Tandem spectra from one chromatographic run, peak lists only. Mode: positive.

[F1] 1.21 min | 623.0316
+ (≤ 5 %) | 457.9795 269.9237 373.9575 290.9172 291.9270 329.9486 353.9486 333.9406 395.9604
++ (5–25 %) | 475.9907 393.9635 455.9832 415.9677 413.9714 331.9451 541.0068 351.9525 289.9322
+++ (25–60 %) | 477.9857 558.0156
++++ (> 60 %) | 623.0319 540.0040

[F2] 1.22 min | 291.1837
+ (≤ 5 %) | 162.0855 175.0909 189.1109 95.0209 97.0013 119.0595 157.0420 163.0883
++ (5–25 %) | 105.0414 93.0380 147.0569 149.0747 97.0355 147.0955 143.0610 91.0235 133.0758 131.0598 133.0407 109.0367 79.0222 223.1170 117.0415 132.0643 137.0710 149.1133 151.0890
++++ (> 60 %) | 291.1826

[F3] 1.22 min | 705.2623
++ (5–25 %) | 625.2644 568.2650 565.2445 566.2513 541.2809 644.0062 524.2448 549.2438 627.2628 675.2523 674.3912 611.2451 609.2701 703.2430 608.2657 570.2670 612.2657 364.2123 585.2555 607.2562 536.2259 542.2775
+++ (25–60 %) | 626.2722 567.2601 584.2554 363.2070
++++ (> 60 %) | 583.2553 705.2596

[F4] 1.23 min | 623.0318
+ (≤ 5 %) | 269.9248 353.9484 373.9566 395.9610 290.9174 287.9375 478.9825
++ (5–25 %) | 393.9641 475.9903 455.9836 415.9677 413.9719 331.9447 541.0063 351.9526 289.9311 457.9792
+++ (25–60 %) | 477.9861 558.0155
++++ (> 60 %) | 623.0314 540.0043

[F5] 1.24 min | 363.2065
++ (5–25 %) | 157.0768 295.0491 361.1202
++++ (> 60 %) | 363.2063

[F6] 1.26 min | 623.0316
+ (≤ 5 %) | 353.9470 457.9798 395.9605 373.9564 290.9164 269.9238 291.9278
++ (5–25 %) | 393.9636 475.9903 455.9832 413.9710 415.9666 331.9445 541.0069 351.9514 289.9316
+++ (25–60 %) | 477.9856 558.0154
++++ (> 60 %) | 623.0317 540.0042

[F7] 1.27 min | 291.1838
+ (≤ 5 %) | 161.0735 116.0335 137.0347 231.1577 223.0685 79.0237 147.0943 107.0577 99.0508 159.0945 149.0680 173.1078
++ (5–25 %) | 105.0420 147.0594 256.9266 91.0237 119.0572 131.0624 121.0380 145.0793 223.1155 143.0620 117.0424 107.0207 121.0741 123.0538
++++ (> 60 %) | 291.1844

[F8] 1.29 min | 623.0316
+ (≤ 5 %) | 395.9586 373.9562 311.9378 478.9817 269.9237 287.9365 353.9472 291.9271
++ (5–25 %) | 393.9643 475.9901 455.9827 413.9714 415.9671 331.9442 541.0071 351.9513 289.9317 457.9785
+++ (25–60 %) | 477.9861 558.0153
++++ (> 60 %) | 623.0313 540.0040

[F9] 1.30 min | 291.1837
+ (≤ 5 %) | 185.1132 119.0267 149.0746 79.0215 97.0706 163.1271 91.0239
++ (5–25 %) | 161.0742 119.0591 145.0775 135.0522 105.0393 129.0437 143.0627
++++ (> 60 %) | 291.1841

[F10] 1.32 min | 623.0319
+ (≤ 5 %) | 329.9489 291.9289 290.9165 333.9408 478.9830 287.9359
++ (5–25 %) | 475.9906 393.9641 455.9830 413.9717 415.9666 331.9443 541.0073 351.9531 457.9794 289.9313 269.9250 373.9576 353.9469
+++ (25–60 %) | 477.9859 558.0151
++++ (> 60 %) | 623.0319 540.0044

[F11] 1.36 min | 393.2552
+ (≤ 5 %) | 123.0863
++ (5–25 %) | 150.0042 391.1953 327.1531 290.2347 107.0572
+++ (25–60 %) | 148.9992
++++ (> 60 %) | 393.2551

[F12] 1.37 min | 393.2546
+ (≤ 5 %) | 391.1662 93.0388 146.9199 173.0770 147.0569 276.9946 149.0733 105.0410 148.9190 121.0761 167.0078
++ (5–25 %) | 290.2330 248.1826 150.0016
+++ (25–60 %) | 149.0006
++++ (> 60 %) | 393.2539

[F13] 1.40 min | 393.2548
+ (≤ 5 %) | 150.0051 167.0160 121.0745 295.1716 109.0751 146.9218 293.1986 391.2003 95.0204 119.0603 107.0568 345.2169 161.0743 93.0409
++ (5–25 %) | 148.9991 290.2360
++++ (> 60 %) | 393.2532

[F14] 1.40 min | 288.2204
+ (≤ 5 %) | 132.0632 184.1496 105.0406 174.1151 133.0755 218.1371 115.0282 109.0721 200.1274 92.0265 145.0791 103.0249 176.1297
++ (5–25 %) | 173.1123 91.0232 118.0466 175.1287 119.0592
+++ (25–60 %) | 288.2201 131.0603
++++ (> 60 %) | 117.0428

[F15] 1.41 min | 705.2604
+ (≤ 5 %) | 597.2381 612.2565 609.2692 394.2602 539.2648
++ (5–25 %) | 565.2413 627.2767 568.2627 566.2484 625.2634 611.2501 585.2614 687.2498 524.2350 608.2648 393.2526 549.2465 553.2415 628.2863 597.2688 533.2139 523.2327 569.2717
+++ (25–60 %) | 567.2578 626.2737 584.2587
++++ (> 60 %) | 583.2544 705.2592

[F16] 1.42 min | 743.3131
+ (≤ 5 %) | 453.1671 643.2568 640.2713 557.2162 195.0449 554.2327 382.1486 622.0245 328.2160 539.2115 357.1345 555.2253 394.2599 386.1526 275.1889
++ (5–25 %) | 467.1865 381.1446 553.2244 367.1290 471.1817 385.1392 281.0863 639.2625 295.1034 299.0976 468.1911 393.2570
++++ (> 60 %) | 743.3112

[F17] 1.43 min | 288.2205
+ (≤ 5 %) | 184.1503 133.0759 115.0268 132.0640 105.0417 218.1367 174.1161 200.1245 129.0442 109.0726 92.0265 114.0638
++ (5–25 %) | 173.1116 91.0235 118.0465 175.1279 119.0584
+++ (25–60 %) | 131.0605 288.2202
++++ (> 60 %) | 117.0429

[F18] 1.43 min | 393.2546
+ (≤ 5 %) | 290.2321 145.0779 288.2167 333.1646 193.0628 323.1719 259.1595 119.0615
++ (5–25 %) | 149.0001
++++ (> 60 %) | 393.2548

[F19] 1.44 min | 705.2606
+ (≤ 5 %) | 505.2204 533.2175 597.2662 607.2564 612.2575 598.2706
++ (5–25 %) | 566.2485 625.2645 627.2785 565.2448 568.2628 608.2582 585.2605 611.2485 687.2499 523.2360 536.2393 539.2603 609.2675 549.2518 524.2351 688.2565 553.2433
+++ (25–60 %) | 567.2579 626.2723 584.2569
++++ (> 60 %) | 583.2532 705.2606

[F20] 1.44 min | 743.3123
+ (≤ 5 %) | 437.1881 558.2141 382.1445 622.0272 570.2818 468.1938 195.0455 393.2572 640.2632 539.2100 571.2844
++ (5–25 %) | 467.1854 553.2275 471.1783 381.1451 385.1398 572.2419 295.1046 639.2598 281.0870 557.2198 643.2558 367.1293 453.1757 328.2151 573.2399 299.0979
++++ (> 60 %) | 743.3127

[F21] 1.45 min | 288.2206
+ (≤ 5 %) | 184.1500 119.0584 133.0762 132.0641 115.0277 105.0417 218.1377 109.0731 174.1153 200.1254 129.0448 114.0639 145.0789 116.0338
++ (5–25 %) | 173.1118 91.0235 118.0466 175.1278
+++ (25–60 %) | 131.0607 288.2204
++++ (> 60 %) | 117.0431

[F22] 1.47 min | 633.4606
+ (≤ 5 %) | 330.2228 630.2810 570.3149 346.2310 329.1613
++ (5–25 %) | 329.2184 630.3369 631.3436
++++ (> 60 %) | 328.2151

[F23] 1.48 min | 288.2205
+ (≤ 5 %) | 132.0639 184.1498 133.0765 115.0272 105.0418 109.0734 174.1151 218.1373 200.1255 129.0451 92.0270 114.0636 176.1301 95.0564
++ (5–25 %) | 173.1119 91.0238 118.0465 175.1270 119.0591
+++ (25–60 %) | 131.0605 288.2202
++++ (> 60 %) | 117.0430

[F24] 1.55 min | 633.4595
+ (≤ 5 %) | 599.2539 393.2574 339.1778 394.2530 598.2715 330.2228 343.1666
++ (5–25 %) | 630.3334 329.2178 631.3463
++++ (> 60 %) | 328.2147

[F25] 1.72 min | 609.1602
+ (≤ 5 %) | 592.1534 578.1337 194.0327 317.2000 360.0718 401.1098 431.1206 387.0946
++ (5–25 %) | 385.0836 591.1457 430.1159 208.0519 149.0005 577.1328 400.1048 341.0569 164.0194 373.0840 238.0636 359.0700 386.0901 547.1190
+++ (25–60 %) | 429.1130 399.1021 193.0298
++++ (> 60 %) | 207.0477 237.0605 163.0174

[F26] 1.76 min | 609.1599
+ (≤ 5 %) | 164.0225 374.0898 341.0519 194.0347 386.0918 325.1651 431.1239 578.1314 521.2651 547.1188 606.2987
++ (5–25 %) | 149.0009 208.0515 591.1514 430.1149 577.1353 373.0850 400.1082 581.2778 238.0652 359.0629
+++ (25–60 %) | 237.0609 429.1136 399.1003 193.0319 385.0849
++++ (> 60 %) | 207.0472 163.0173

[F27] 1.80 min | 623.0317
+ (≤ 5 %) | 353.9484 269.9236 395.9621 329.9481 478.9835 333.9395
++ (5–25 %) | 393.9642 475.9896 455.9825 413.9707 415.9669 331.9453 541.0063 351.9520 289.9318 457.9799
+++ (25–60 %) | 477.9856 558.0160
++++ (> 60 %) | 623.0323 540.0042

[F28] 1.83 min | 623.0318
+ (≤ 5 %) | 353.9471 395.9605 329.9490 333.9418 125.9654 478.9845 290.9162 291.9271 373.9570 269.9235 287.9347
++ (5–25 %) | 393.9641 475.9899 455.9828 413.9706 415.9668 331.9439 541.0073 351.9506 289.9315 457.9781
+++ (25–60 %) | 477.9859 558.0155
++++ (> 60 %) | 623.0309 540.0037

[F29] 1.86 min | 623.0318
+ (≤ 5 %) | 395.9610 353.9481 478.9852 373.9572 329.9496 559.0188 269.9242 287.9353
++ (5–25 %) | 393.9640 475.9896 455.9825 413.9708 415.9669 541.0066 331.9439 351.9521 457.9809 289.9321
+++ (25–60 %) | 477.9861 558.0157
++++ (> 60 %) | 623.0313 540.0045

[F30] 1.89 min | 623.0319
+ (≤ 5 %) | 353.9471 395.9577 269.9236 287.9369 291.9268
++ (5–25 %) | 475.9898 393.9650 455.9835 413.9714 415.9672 331.9449 541.0070 351.9517 289.9326 457.9787
+++ (25–60 %) | 477.9857 558.0144
++++ (> 60 %) | 623.0320 540.0040

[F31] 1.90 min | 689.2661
+ (≤ 5 %) | 507.2386 593.2778 612.2831 596.2599 551.2606 582.2815 508.2433 608.2575 582.2506 565.2412 549.2449 659.2641 687.2536 580.2714 594.2874 478.2284 552.2646 395.2643
++ (5–25 %) | 611.2819 609.2713 595.2559 569.2649 592.2670 581.2426
+++ (25–60 %) | 689.2651 610.2770 568.2612
++++ (> 60 %) | 567.2594

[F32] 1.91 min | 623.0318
+ (≤ 5 %) | 353.9456 290.9166 373.9574 269.9236 478.9854 287.9357 291.9276
++ (5–25 %) | 393.9639 475.9901 455.9831 415.9666 413.9701 331.9445 541.0060 351.9521 289.9317 457.9780
+++ (25–60 %) | 477.9857 558.0158
++++ (> 60 %) | 623.0318 540.0036

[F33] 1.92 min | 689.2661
+ (≤ 5 %) | 581.2678 592.2696 596.2545 612.2853 582.2793 508.2405 551.2621 550.2579 582.2439 659.2590 580.2684 594.2747 565.2407 549.2509 566.2532 608.2607 509.2494
++ (5–25 %) | 611.2797 609.2706 595.2584 507.2355 569.2659 593.2748 581.2377
+++ (25–60 %) | 689.2648 610.2780 568.2632
++++ (> 60 %) | 567.2594

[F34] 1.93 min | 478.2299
+ (≤ 5 %) | 256.1439 271.1690 270.1577 255.1368 161.0064 242.1215 257.1438 163.0198 363.1880 462.2265 289.1821 349.1561 442.2484 243.1373 272.1642 228.1029 402.1407
++++ (> 60 %) | 478.2304

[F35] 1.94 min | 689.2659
+ (≤ 5 %) | 612.2842 596.2548 592.2640 582.2722 659.2546 508.2376 551.2659 608.2648 550.2473 594.2834 580.2629 437.2275 565.2562 583.2670 521.2090 579.2712 566.2448
++ (5–25 %) | 611.2808 609.2716 595.2532 507.2386 581.2623 569.2667 593.2767
+++ (25–60 %) | 610.2775 689.2650 568.2609
++++ (> 60 %) | 567.2599

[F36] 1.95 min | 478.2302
+ (≤ 5 %) | 270.1599 255.1362 271.1633 256.1457 363.1885 161.0029 414.2571 442.2458 443.2579 460.2108 193.1770 107.0216
++++ (> 60 %) | 478.2289

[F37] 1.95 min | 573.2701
+ (≤ 5 %) | 501.2416 513.2498 427.2037 545.2762 485.2182 428.2113 558.2510 482.2336 559.2484 486.2194 545.2258 544.2350 499.2274 472.2357 555.2615 413.1924 556.2656 483.2316 546.2842 372.1641 441.2199 429.2103 571.3064 502.2448 489.9962 399.2134
++ (5–25 %) | 500.2369
++++ (> 60 %) | 573.2705

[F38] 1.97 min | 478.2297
+ (≤ 5 %) | 255.1345 256.1411 270.1586 460.2218 271.1675 442.2510 285.1430 363.1854 163.0196 443.2542 242.1228 229.0602 137.0727 247.0706
++++ (> 60 %) | 478.2291

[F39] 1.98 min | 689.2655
+ (≤ 5 %) | 565.2469 612.2843 593.2773 582.2732 596.2540 385.1686 550.2519 594.2665 551.2662 478.2264 566.2520 608.2690 505.2168 579.2638 659.2628 686.3882 622.0287
++ (5–25 %) | 611.2826 609.2690 595.2541 569.2704 592.2657 581.2493 507.2414
+++ (25–60 %) | 689.2661 610.2764 568.2612
++++ (> 60 %) | 567.2598

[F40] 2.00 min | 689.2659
+ (≤ 5 %) | 507.2388 592.2659 551.2648 593.2723 596.2626 565.2409 582.2883 612.2827 508.2354 594.2810 583.2802 385.1699 550.2536 660.2588 597.2582 566.2565 608.2623 580.2676 463.2127
++ (5–25 %) | 609.2719 611.2794 595.2566 569.2648 581.2415
+++ (25–60 %) | 689.2647 610.2785 568.2622
++++ (> 60 %) | 567.2598

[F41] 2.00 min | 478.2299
+ (≤ 5 %) | 270.1575 161.0051 255.1327 256.1400 299.2447 442.2575 460.2223 193.0298 95.0550 271.1723 437.1853 131.0576
++++ (> 60 %) | 478.2298

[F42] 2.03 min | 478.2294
+ (≤ 5 %) | 161.0053 442.2498 260.1866 270.1594 137.0344
++++ (> 60 %) | 478.2292

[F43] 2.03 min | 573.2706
+ (≤ 5 %) | 501.2399 427.2061 485.2158 558.2453 544.2251 428.2117 482.2242 513.2513 486.2201 499.2241 514.2464 545.2296 559.2533 545.2734 371.1585 413.2007 472.2478 324.1603 555.2523 392.1797 471.2224 487.2127
++ (5–25 %) | 500.2393
++++ (> 60 %) | 573.2704

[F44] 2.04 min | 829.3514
+ (≤ 5 %) | 381.1485 729.3013 453.1715 299.0953 554.2314 368.1262 478.2376 468.1961
++ (5–25 %) | 467.1876 553.2227 557.2202 471.1782 367.1313 639.2663 295.1005 725.3074 281.0872 385.1354 643.2540
++++ (> 60 %) | 829.3474

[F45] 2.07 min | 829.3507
+ (≤ 5 %) | 209.0615 385.1396 453.1697 368.1283 558.2155 468.1970 737.2056 295.1078 195.0434 395.2657 640.2557 371.1528 554.2312 389.1613 729.2949
++ (5–25 %) | 281.0851 639.2623 557.2210 381.1413 367.1321 553.2277 467.1830 643.2576 471.1812 299.0987 478.2318 725.3050
++++ (> 60 %) | 829.3475

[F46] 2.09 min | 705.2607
+ (≤ 5 %) | 371.1487 550.2512 569.2549 611.2520 675.2524 610.2769 327.1230 628.2766 703.3353 597.2729 703.2317 581.2278 598.2685 677.2602
++ (5–25 %) | 584.2574 627.2774 625.2635 524.2448 644.0109 549.2532 585.2686 622.0267 525.2496
+++ (25–60 %) | 705.2644 568.2593 626.2761
++++ (> 60 %) | 567.2602 583.2540

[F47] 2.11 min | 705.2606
+ (≤ 5 %) | 549.2570 402.8343 550.2581 525.1932 611.2510 597.2758
++ (5–25 %) | 584.2579 524.2460 625.2606 627.2759 569.2629 644.0096 585.2597 622.0327 525.2433 609.2738 628.2812 566.2449
+++ (25–60 %) | 568.2619 626.2707
++++ (> 60 %) | 567.2603 583.2513 705.2642

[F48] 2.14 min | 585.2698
+ (≤ 5 %) | 558.0145 512.2424 551.2281 439.2074 583.2977 541.2836 497.2151 513.2408 453.2192 440.2051 315.1820 542.2845 395.2174 556.2559
++++ (> 60 %) | 585.2697

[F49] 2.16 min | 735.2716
+ (≤ 5 %) | 733.2560 597.2726 553.2435 595.2563 572.2439 611.2520 639.2781 537.2443 650.2643
++ (5–25 %) | 526.2526 551.2642 613.2656 568.2642 567.2569 649.2663 614.2632 525.2459 656.2834 655.2736 571.2850 581.2377 552.2693 554.2512 527.2604
+++ (25–60 %) | 735.2710 570.2770 648.2607
++++ (> 60 %) | 569.2747

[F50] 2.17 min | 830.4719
+ (≤ 5 %) | 711.2087 738.2127 739.2090 710.2195 371.1573 452.2122 713.3915 731.3940 828.2881 646.3580 681.2288 575.1570 740.2061 513.3029 547.1603 747.0054 712.2055 683.2255 713.2175 519.1640 741.2081 576.1449 454.2068 732.4128 367.1261
++ (5–25 %) | 737.2123 709.2132
++++ (> 60 %) | 830.4703

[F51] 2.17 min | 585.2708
+ (≤ 5 %) | 440.2061 513.2394 558.0080 541.2761 494.2340 315.1827 327.1532 556.2269 540.2845 497.2148 328.1527 527.2666 454.2262 371.2052 511.2455
++ (5–25 %) | 583.2867 512.2389 439.2037
++++ (> 60 %) | 585.2712

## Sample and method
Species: Lyngbya semiplena
MS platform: impact HD
Run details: extract: dichloromethane-methanol (2:1); setting: Panama; material: cyanobacterial biomass
Project: Moorena bouillonii extracts
